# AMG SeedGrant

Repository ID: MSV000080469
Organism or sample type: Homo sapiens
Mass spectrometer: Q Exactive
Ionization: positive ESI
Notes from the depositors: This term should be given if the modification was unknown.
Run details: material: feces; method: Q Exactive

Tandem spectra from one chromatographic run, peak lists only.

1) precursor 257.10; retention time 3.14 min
m/z 86.0969[0.027] | 89.0601[0.152] | 138.0324[0.431] | 147.0376[0.257] | 160.0454[0.745] | 178.9999[0.024] | 182.0585[0.628] | 204.0715[0.462] | 205.0153[0.056] | 213.0766[0.030] | 226.0848[0.125] | 235.0900[0.199] | 249.0410[0.057] | 257.1030[1.000]

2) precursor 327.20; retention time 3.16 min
m/z 86.0970[0.041] | 87.0444[0.047] | 89.0601[1.000] | 133.0859[0.963] | 177.1119[0.274] | 221.1377[0.052] | 239.1474[0.044] | 283.1753[0.053] | 327.1977[0.462]

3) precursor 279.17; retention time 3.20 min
m/z 86.0969[0.189] | 120.0809[1.000] | 132.1019[0.044] | 233.1645[0.045] | 279.1699[0.208]

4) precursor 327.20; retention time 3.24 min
m/z 86.0970[0.035] | 89.0602[1.000] | 133.0859[0.944] | 177.1120[0.288] | 182.0812[0.035] | 183.0845[0.038] | 184.0860[0.041] | 221.1383[0.030] | 239.1487[0.061] | 250.1075[0.049] | 267.1332[0.056] | 283.1748[0.052] | 292.1175[0.082] | 327.2008[0.502]

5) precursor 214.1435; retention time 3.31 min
m/z 83.0860[0.146] | 126.0914[1.000] | 196.1330[0.187] | 214.1434[0.215]

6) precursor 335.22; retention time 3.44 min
m/z 80.0550[0.168] | 87.0446[0.063] | 89.0602[1.000] | 102.0679[0.199] | 124.0807[0.119] | 133.0859[0.862] | 146.0936[0.046] | 155.0988[0.167] | 164.1042[0.059] | 177.1120[0.482] | 199.1250[0.222] | 221.1381[0.253] | 243.1512[0.061] | 265.1641[0.034] | 283.1747[0.038] | 296.1826[0.036] | 318.1956[0.590] | 318.6970[0.049]

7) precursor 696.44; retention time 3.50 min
m/z 87.0445[0.162] | 89.0601[1.000] | 131.0703[0.076] | 133.0859[0.954] | 175.0963[0.063] | 177.1120[0.362] | 221.1380[0.079] | 283.1747[0.043] | 679.4105[0.375] | 696.4370[0.317]

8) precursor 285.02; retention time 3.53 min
m/z 92.0499[0.056] | 108.0447[0.107] | 156.0113[1.000] | 285.0204[0.390]

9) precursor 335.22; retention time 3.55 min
m/z 80.0550[0.138] | 86.0968[0.062] | 87.0446[0.065] | 89.0602[1.000] | 102.0678[0.148] | 111.0731[0.035] | 124.0807[0.107] | 133.0859[0.804] | 146.0936[0.057] | 155.0991[0.127] | 164.1041[0.067] | 177.1120[0.423] | 199.1252[0.169] | 221.1381[0.242] | 243.1511[0.073] | 318.1957[0.537] | 318.6969[0.037]

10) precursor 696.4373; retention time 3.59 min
m/z 87.0446[0.170] | 89.0602[1.000] | 131.0705[0.070] | 133.0859[0.966] | 175.0966[0.063] | 177.1120[0.368] | 221.1381[0.100] | 283.1740[0.043] | 309.1898[0.042] | 353.2175[0.034] | 679.4106[0.468] | 696.4368[0.432]

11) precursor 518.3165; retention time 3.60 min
m/z 87.0446[1.000] | 89.0602[0.183] | 131.0703[0.050] | 133.0859[0.203] | 177.1120[0.084] | 219.1225[0.082] | 501.2900[0.242] | 518.3171[0.164]

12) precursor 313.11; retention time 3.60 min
m/z 253.0855[0.101] | 267.1013[0.033] | 277.0855[0.262] | 295.0961[1.000] | 313.1065[0.073]

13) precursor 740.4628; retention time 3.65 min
m/z 87.0446[0.161] | 89.0602[1.000] | 117.0910[0.032] | 131.0703[0.075] | 133.0859[0.928] | 175.0964[0.074] | 177.1120[0.371] | 221.1381[0.079] | 265.1641[0.034] | 309.1902[0.033] | 723.4368[0.395] | 740.4634[0.431]

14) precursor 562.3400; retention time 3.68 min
m/z 87.0446[1.000] | 89.0602[0.220] | 131.0703[0.054] | 133.0859[0.228] | 177.1120[0.101] | 219.1225[0.083] | 545.3165[0.213] | 562.3430[0.211]

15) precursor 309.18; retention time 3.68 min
m/z 83.0860[0.117] | 96.0447[0.034] | 117.0548[0.036] | 126.0914[0.751] | 166.0861[0.394] | 184.0966[0.254] | 291.1698[1.000] | 309.1805[0.462]

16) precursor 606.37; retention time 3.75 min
m/z 87.0446[1.000] | 89.0602[0.260] | 131.0703[0.064] | 133.0859[0.255] | 177.1120[0.101] | 219.1224[0.087] | 589.3428[0.186] | 606.3695[0.221]

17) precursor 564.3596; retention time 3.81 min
m/z 87.0445[0.105] | 89.0602[0.939] | 131.0703[0.059] | 133.0859[1.000] | 175.0966[0.041] | 177.1120[0.379] | 221.1379[0.090] | 283.1741[0.056] | 327.2004[0.044] | 503.3066[0.049] | 547.3319[0.684] | 564.3589[0.316]

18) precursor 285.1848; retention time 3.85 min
m/z 93.0703[0.048] | 95.0860[0.046] | 107.0858[0.135] | 109.1015[0.030] | 121.1014[0.034] | 131.0856[0.034] | 145.1011[0.044] | 156.0112[0.054] | 159.1168[0.027] | 177.0910[0.045] | 183.1167[0.061] | 189.0907[0.029] | 191.1065[0.063] | 197.1324[0.048] | 203.1064[0.033] | 211.1478[0.049] | 225.1274[0.035] | 229.1221[0.128] | 239.1439[0.040] | 239.1791[0.353] | 267.1741[0.095] | 285.1846[1.000]

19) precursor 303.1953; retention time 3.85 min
m/z 105.0702[0.043] | 107.0859[0.072] | 109.1015[0.041] | 119.0858[0.062] | 131.0855[0.160] | 145.1012[0.055] | 147.1167[0.053] | 157.1010[0.057] | 159.1166[0.054] | 183.1168[0.067] | 185.1324[0.086] | 197.1324[0.061] | 211.1479[0.286] | 229.1219[0.081] | 239.1436[0.076] | 239.1791[0.378] | 257.1279[0.044] | 257.1533[0.177] | 257.1893[0.149] | 267.1740[0.156] | 285.1846[1.000] | 303.1953[0.772]

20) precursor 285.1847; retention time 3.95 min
m/z 93.0704[0.053] | 95.0861[0.057] | 105.0703[0.027] | 107.0858[0.149] | 109.1015[0.039] | 121.1015[0.041] | 131.0855[0.041] | 145.1012[0.047] | 156.0113[0.093] | 177.0911[0.047] | 183.1168[0.074] | 189.0910[0.028] | 191.1068[0.080] | 197.1321[0.050] | 203.1064[0.034] | 211.1481[0.062] | 225.1280[0.028] | 229.1222[0.132] | 239.1435[0.038] | 239.1792[0.417] | 267.1741[0.116] | 285.1846[1.000]

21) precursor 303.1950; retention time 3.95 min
m/z 86.0970[0.065] | 107.0858[0.092] | 109.1011[0.046] | 119.0858[0.072] | 131.0856[0.167] | 147.1164[0.053] | 157.1008[0.050] | 180.1016[0.075] | 183.1172[0.051] | 185.1323[0.071] | 197.1317[0.046] | 211.1479[0.333] | 229.1216[0.091] | 239.1434[0.085] | 239.1791[0.365] | 257.1277[0.169] | 257.1537[0.172] | 257.1894[0.171] | 267.1742[0.143] | 285.1238[0.059] | 285.1844[1.000] | 303.1952[0.875]

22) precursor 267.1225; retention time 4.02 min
m/z 84.0812[0.052] | 89.0600[0.042] | 101.0238[0.125] | 107.0859[0.039] | 110.0713[0.066] | 149.0959[0.358] | 153.0546[0.049] | 163.1113[0.048] | 165.0544[0.184] | 189.0913[0.088] | 193.0496[0.044] | 203.1064[0.333] | 205.1217[0.041] | 207.1014[0.462] | 211.0598[0.147] | 221.1169[0.265] | 223.1320[0.037] | 225.1119[0.035] | 231.1015[0.324] | 249.1120[0.266] | 249.1356[0.031] | 267.1218[1.000]

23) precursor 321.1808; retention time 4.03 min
m/z 83.0860[0.046] | 108.0811[0.191] | 126.0914[0.270] | 136.0756[0.053] | 150.0913[0.462] | 168.1018[1.000] | 178.0861[0.535] | 196.0968[0.362] | 233.1648[0.055] | 261.1595[0.064] | 275.1751[0.601] | 285.1589[0.042] | 293.1855[0.228] | 303.1700[0.874] | 304.1175[0.033] | 321.1806[0.558]

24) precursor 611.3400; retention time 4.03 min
m/z 301.1543[0.078] | 343.1649[0.087] | 344.1727[0.240] | 468.2489[0.696] | 593.3330[1.000] | 611.3433[0.512]

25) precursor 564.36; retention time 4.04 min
m/z 87.0446[0.102] | 89.0602[1.000] | 131.0704[0.053] | 133.0860[0.971] | 175.0971[0.034] | 177.1121[0.367] | 221.1380[0.105] | 283.1746[0.048] | 327.2039[0.031] | 503.3040[0.042] | 547.3323[0.639] | 564.3625[0.256]

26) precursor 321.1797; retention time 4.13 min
m/z 83.0861[0.047] | 108.0811[0.198] | 126.0914[0.280] | 136.0759[0.059] | 150.0912[0.441] | 168.1018[1.000] | 178.0861[0.561] | 196.0968[0.432] | 215.1276[0.472] | 233.1647[0.052] | 261.1588[0.053] | 275.1751[0.605] | 285.1584[0.052] | 293.1854[0.217] | 303.1703[0.925] | 321.1804[0.616]

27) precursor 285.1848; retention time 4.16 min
m/z 81.0704[0.036] | 93.0703[0.046] | 95.0859[0.059] | 105.0701[0.037] | 107.0858[0.121] | 109.1014[0.046] | 121.1013[0.041] | 123.1168[0.039] | 131.0855[0.045] | 133.1010[0.039] | 145.1012[0.056] | 156.0111[0.056] | 183.1166[0.069] | 191.1065[0.063] | 197.1321[0.060] | 203.1062[0.048] | 211.1479[0.081] | 229.1219[0.141] | 239.1441[0.041] | 239.1790[0.459] | 267.1736[0.110] | 285.1844[1.000]

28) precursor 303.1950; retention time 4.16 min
m/z 95.0859[0.060] | 105.0704[0.057] | 107.0858[0.104] | 119.0859[0.058] | 129.0548[0.052] | 131.0853[0.063] | 145.1010[0.063] | 147.1166[0.059] | 180.1015[0.052] | 183.1167[0.066] | 203.1066[0.087] | 211.1479[0.146] | 229.1220[0.183] | 239.1437[0.056] | 239.1791[0.540] | 241.1947[0.174] | 257.1277[0.058] | 257.1538[0.068] | 257.1896[0.208] | 267.1738[0.099] | 285.1846[1.000] | 303.1993[0.174]

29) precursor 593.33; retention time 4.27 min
m/z 343.1649[0.150] | 344.1726[0.443] | 468.2485[0.120] | 469.2566[0.088] | 593.3325[1.000]

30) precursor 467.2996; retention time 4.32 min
m/z 89.0601[0.406] | 113.0962[0.515] | 133.0857[0.327] | 187.1479[0.266] | 215.1270[0.547] | 233.1536[0.282] | 243.1370[0.174] | 301.2518[0.615] | 303.1563[0.172] | 313.2159[0.334] | 331.2263[0.188] | 343.2619[0.271] | 353.2474[0.182] | 355.2261[0.515] | 361.2732[1.000] | 371.2582[0.263] | 373.2365[0.561] | 389.2690[0.238] | 391.2468[0.233] | 413.2674[0.275] | 431.2782[0.708] | 467.2988[0.861]
